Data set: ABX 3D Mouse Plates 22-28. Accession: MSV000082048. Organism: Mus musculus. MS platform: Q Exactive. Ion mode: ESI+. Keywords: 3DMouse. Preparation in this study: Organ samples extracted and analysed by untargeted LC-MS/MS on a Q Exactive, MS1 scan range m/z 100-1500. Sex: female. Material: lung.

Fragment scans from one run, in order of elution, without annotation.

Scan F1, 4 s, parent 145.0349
84.9597  12
97.0075  5
104.0085  5
121.9659  11
122.0191  100

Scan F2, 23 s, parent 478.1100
142.0871  7
147.0213  9
151.9827  12
168.0032  7
183.8335  6
184.0968  11
184.9798  8
186.0610  8
244.2472  8
361.0620  8
380.1307  100

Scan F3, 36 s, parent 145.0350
72.0809  15
84.9598  11
97.0074  6
104.0084  4
121.9658  9
122.0190  100

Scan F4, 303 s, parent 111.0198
70.9420  50
77.9987  9
87.0040  58
88.0042  100
88.9522  15
89.0018  23
96.0092  6
97.0094  46
98.0071  7

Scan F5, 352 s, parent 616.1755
93.8635  3
104.1065  4
111.9339  3
194.9320  3
229.9171  3
447.2990  3
492.9250  3
498.1498  20
499.1570  3
557.1647  44
558.1645  11
616.1753  100

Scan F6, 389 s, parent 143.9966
61.9281  7
62.9293  17
79.0179  21
84.9597  90
88.0231  6
97.0074  9
102.9702  14
103.9553  10
116.9717  23
118.9672  7
120.0231  12
120.9646  42
121.9659  100
122.0190  83

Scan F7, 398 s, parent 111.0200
70.9420  13
77.9987  8
87.0040  45
88.0041  100
88.9521  4
89.0018  21
97.0094  42
98.0070  10

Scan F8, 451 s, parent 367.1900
56.9911  5
116.9715  37
116.9839  14
130.9995  29
139.9994  9
145.0158  24
158.9952  28
173.0107  46
174.9894  68
177.0055  27
181.0528  10
185.0102  9
187.0254  12
189.0054  44
191.0215  8
199.0264  8
285.1357  13
303.1453  100
321.1570  44
339.1669  10

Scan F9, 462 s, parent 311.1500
69.0701  6
109.1015  4
116.9838  6
131.0000  30
140.9843  13
143.0000  22
145.0156  13
153.0208  7
157.0153  15
167.0364  15
170.9949  22
171.0312  5
174.9896  64
181.0518  15
185.0101  43
189.0054  100
195.0681  6
199.0259  28
203.0207  47
209.0827  7
213.0417  15
217.0367  5
293.2252  14
309.1382  5

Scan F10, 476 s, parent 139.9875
57.9352  16
74.0965  8
98.9611  9
116.9717  100
139.9876  5

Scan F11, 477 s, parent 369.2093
56.9652  3
239.0949  2
369.2097  100

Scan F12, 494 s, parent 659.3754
59.0495  12
90.9765  100
121.0091  5
141.1211  6
301.2104  74
357.6633  6
359.3780  5
402.9836  6

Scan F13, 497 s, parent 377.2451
57.0703  24
156.1380  24
214.1001  6
364.8887  7
377.2420  100

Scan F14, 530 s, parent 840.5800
59.9294  4
86.0963  34
144.0600  6
146.9815  12
184.0731  100
403.3505  6
524.3160  7
748.3217  8
828.5767  7

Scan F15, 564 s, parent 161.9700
57.9619  84
105.0693  100
107.8824  91
122.0833  99

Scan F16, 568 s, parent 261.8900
87.9990  82
135.1176  100

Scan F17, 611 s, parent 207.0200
115.9639  100
133.9744  28
156.9900  5
165.9907  6
184.0011  12

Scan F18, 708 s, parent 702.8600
90.9766  52
158.9640  61
184.0728  11
226.9513  100
294.9373  5
362.9265  13

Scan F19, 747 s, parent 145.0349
55.9348  7
62.9294  15
84.9597  11
90.9475  6
97.0075  6
103.9554  10
104.0085  4
118.9674  8
121.9660  90
122.0190  100
126.9552  8
